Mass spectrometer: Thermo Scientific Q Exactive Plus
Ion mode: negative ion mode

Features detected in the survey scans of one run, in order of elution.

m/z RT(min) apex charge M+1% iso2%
144.0666 4.21 9.8e4 - - -
161.0819 4.22 3.3e5 - - -
242.0130 4.22 2.3e5 1 9 4
360.1413 4.22 1.4e5 - - -
976.3824 4.24 1.3e5 2 80 -
176.0387 4.25 4.0e5 1 5 5
161.0819 4.27 4.0e5 - - -
230.9969 4.29 1.1e6 1 8 4
143.0714 4.29 9.0e5 - - -
279.0848 4.29 2.6e5 1 9 21
329.1831 4.31 2.0e5 1 15 -
272.1617 4.33 1.9e5 1 15 -
161.0820 4.33 6.9e5 - - -
365.1354 4.34 2.9e5 1 19 -
300.0547 4.35 2.3e5 1 16 -
428.1309 4.35 1.1e5 1 23 -
345.1125 4.36 6.2e5 1 15 4
274.0392 4.37 1.3e5 1 13 -
316.1878 4.37 9.2e4 - - -
207.0333 4.38 3.3e5 1 7 5
211.0614 4.38 1.5e5 1 10 -
229.1558 4.40 9.7e5 1 11 -
371.1757 4.40 8.8e4 - - -
472.1584 4.42 9.8e5 1 20 4
254.0671 4.42 1.5e5 1 13 -
158.0822 4.43 7.2e5 - - -
374.1568 4.43 1.8e5 1 17 -
344.1826 4.43 1.7e5 1 15 -
167.0350 4.45 5.5e5 1 9 -
122.0373 4.45 8.6e4 - - -
349.0928 4.45 1.3e5 1 15 -
158.0822 4.46 1.1e6 - - -
233.1030 4.46 1.0e5 - - -
227.1039 4.48 1.4e5 1 11 -
189.0769 4.48 1.2e5 - - -
259.1299 4.48 1.1e6 1 11 2
284.1252 4.48 1.8e5 1 14 -
332.1253 4.48 1.2e5 1 17 -
346.1619 4.49 7.7e5 1 14 -
221.0932 4.49 6.1e5 1 11 -
175.0612 4.49 1.3e5 - - -
202.0722 4.50 1.1e5 - - -
204.0302 4.51 5.2e5 1 10 -
310.0933 4.51 1.7e5 1 16 -
629.1832 4.52 6.6e5 1 28 8
415.1834 4.52 3.0e5 1 20 -
183.0299 4.52 3.0e5 1 7 -
316.1513 4.52 2.4e5 1 17 -
272.0599 4.52 2.2e5 1 10 -
349.0129 4.52 1.5e5 1 15 18
204.0803 4.52 1.4e5 - - -
357.0207 4.52 9.2e4 1 19 -
271.0701 4.53 3.6e5 1 10 -
249.0881 4.53 2.9e5 1 12 -
429.1540 4.53 2.6e5 1 24 -
116.0504 4.53 2.2e5 - - -
385.1406 4.53 2.0e5 1 24 -
391.2086 4.53 1.6e5 1 18 -
431.2296 4.53 1.1e5 1 32 -
665.1813 4.53 1.1e5 1 42 -
89.0244 4.54 1.0e6 - - -
323.1347 4.54 4.9e5 1 15 -
181.0412 4.54 1.2e5 - - -
255.0511 4.54 1.2e5 - - -
330.1670 4.56 9.7e5 1 17 3
272.1617 4.56 8.8e4 - - -
363.1085 4.57 6.7e5 1 21 3
135.0451 4.57 4.8e5 1 9 -
163.0401 4.57 4.3e5 1 10 -
385.0904 4.57 2.6e5 1 17 -
249.0381 4.57 2.3e5 1 11 -
409.1979 4.57 2.2e5 1 21 -
266.0283 4.57 2.2e5 1 10 -
421.1828 4.57 1.3e5 1 23 -
119.0501 4.57 9.7e4 - - -
244.0463 4.57 8.8e4 - - -
460.0916 4.58 1.2e5 1 23 -
280.9754 4.58 9.2e4 - - -
208.0615 4.59 1.8e5 - - -
344.1461 4.59 1.1e5 1 15 -
172.9914 4.59 8.7e4 - - -
235.1088 4.60 1.0e5 - - -
418.0990 4.62 2.4e5 1 18 -
194.0823 4.62 1.2e5 1 10 -
355.1034 4.62 1.1e5 1 23 -
414.1703 4.62 9.5e4 - - -
336.1202 4.63 1.1e5 1 16 -
265.0930 4.64 5.0e5 1 10 3
258.0442 4.65 1.4e5 1 12 -
221.0681 4.65 1.6e5 1 10 -
258.0521 4.67 9.0e4 1 17 -
723.2928 4.68 6.0e5 1 31 9
324.0232 4.70 4.1e5 1 11 9
387.0190 4.70 1.3e5 1 10 -
405.1416 4.70 1.1e5 1 19 -
291.0987 4.70 1.0e5 1 20 -
116.0717 4.71 2.3e5 1 4 -
305.0339 4.71 1.0e5 1 14 -
259.1301 4.72 8.9e5 1 12 1
186.0232 4.73 9.7e4 - - -
